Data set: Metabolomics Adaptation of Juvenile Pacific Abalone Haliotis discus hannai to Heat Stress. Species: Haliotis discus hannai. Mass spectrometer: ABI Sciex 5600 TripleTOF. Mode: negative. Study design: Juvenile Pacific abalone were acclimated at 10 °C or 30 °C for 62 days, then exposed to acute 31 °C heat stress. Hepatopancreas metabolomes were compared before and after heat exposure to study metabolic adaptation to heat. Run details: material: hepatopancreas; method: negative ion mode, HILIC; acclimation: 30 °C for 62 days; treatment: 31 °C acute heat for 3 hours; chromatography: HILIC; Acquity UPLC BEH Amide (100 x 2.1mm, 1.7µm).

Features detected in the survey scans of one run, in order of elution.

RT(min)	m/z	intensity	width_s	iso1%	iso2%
0.29	503.352	2.2e2	2	-	-
0.29	380.995	1.6e2	2	-	-
0.30	230.170	8.5e2	18	-	-
0.30	213.023	5.1e2	2	-	-
0.30	204.017	5.0e2	8	-	-
0.30	289.189	4.9e2	9	-	-
0.30	198.002	3.2e2	2	-	-
0.30	192.039	3.0e2	1	-	-
0.30	302.879	2.4e2	2	-	-
0.30	109.034	2.2e2	3	-	-
0.30	280.248	1.3e2	1	-	-
0.30	439.351	1.0e3	7	-	-
0.30	234.168	8.6e2	16	-	-
0.30	240.073	7.0e2	1	-	-
0.30	174.961	5.3e2	3	-	-
0.30	379.274	5.3e2	3	-	-
0.30	405.246	4.4e2	5	-	-
0.30	225.036	1.0e3	7	-	-
0.30	144.118	7.1e2	3	-	-
0.30	254.231	6.8e2	6	-	-
0.30	310.894	6.7e2	4	-	-
0.30	324.196	6.4e2	5	-	-
0.30	305.191	6.1e2	8	-	-
0.30	329.170	5.2e2	7	-	-
0.30	316.203	4.0e2	4	-	-
0.31	122.030	8.2e2	11	-	-
0.31	201.124	6.2e2	3	-	-
0.31	258.931	5.9e2	6	-	-
0.31	71.017	4.7e2	2	-	-
0.31	352.996	4.4e2	5	-	-
0.31	189.050	3.5e2	5	-	-
0.31	394.994	3.1e2	2	-	-
0.31	352.238	3.0e2	1	-	-
0.31	390.872	2.3e2	6	-	-
0.31	478.886	1.7e3	2	-	-
0.31	479.882	1.6e3	2	-	-
0.31	426.918	1.2e3	2	-	-
0.31	425.923	8.8e2	2	-	-
0.31	502.346	6.6e2	4	-	-
0.31	308.173	5.4e2	2	-	-
0.31	234.934	4.9e2	5	-	-
0.31	375.244	4.8e2	3	-	-
0.31	440.354	4.6e2	4	-	-
0.31	132.928	4.3e2	2	-	-
0.31	400.887	3.6e2	9	-	-
0.31	467.347	3.2e2	2	-	-
0.32	353.218	9.8e2	3	-	-
0.32	396.166	6.9e2	4	-	-
0.32	490.327	3.4e2	3	-	-
0.32	381.246	3.3e2	4	-	-
0.32	376.218	3.3e2	4	-	-
0.32	301.188	3.2e2	4	-	-
0.33	333.192	1.4e3	4	-	-
0.33	373.061	7.8e2	7	-	-
0.33	319.176	7.4e2	5	-	-
0.33	339.942	5.0e2	3	-	-
0.33	381.391	4.9e2	5	-	-
0.33	211.154	4.4e2	3	-	-
0.33	374.897	3.7e2	2	-	-
0.34	90.014	1.9e3	4	-	-
0.34	316.042	1.8e3	4	-	-
0.34	320.855	8.6e2	2	-	-
0.35	110.981	1.1e3	5	-	-
0.37	134.900	6.5e2	8	-	-
0.38	437.331	1.7e3	4	-	-
0.38	146.032	1.0e3	3	-	-
0.39	319.045	1.7e3	5	-	-
0.39	200.023	1.6e3	5	-	-
0.40	833.568	1.8e3	3	-	-
0.40	569.309	1.4e3	3	-	-
0.41	475.323	1.3e3	7	-	-
0.41	835.580	1.1e3	3	-	-
0.43	98.960	2.0e3	4	-	-
0.43	288.008	2.0e3	4	-	-
0.43	199.017	1.2e3	5	-	-
0.44	411.922	1.4e3	7	-	-
0.46	375.054	1.4e3	8	-	-
0.48	504.127	1.9e3	12	-	-
0.48	524.133	1.8e3	3	-	-
0.50	587.320	1.5e3	10	-	-
0.51	226.175	2.1e3	5	-	-
0.51	471.299	1.7e3	5	-	-
0.51	141.024	1.5e3	5	-	-
0.51	381.154	1.3e3	4	-	-
0.54	66.013	1.9e3	7	-	-
0.54	488.280	1.7e3	4	-	-
0.57	749.530	2.0e3	3	-	-
0.58	732.526	1.9e3	5	-	-
0.60	680.491	2.1e3	8	-	-
0.61	572.342	1.8e3	4	-	-
0.61	313.045	1.7e3	3	-	-
0.61	621.266	1.5e3	4	-	-
0.62	754.456	1.8e3	3	-	-
0.63	405.245	1.8e3	5	-	-
0.63	138.977	1.4e3	7	-	-
0.77	308.082	2.0e3	4	-	-
0.83	511.372	1.7e3	4	-	-
0.84	106.009	1.9e3	6	-	-
0.84	498.284	1.8e3	8	-	-
0.84	240.010	1.5e3	7	-	-
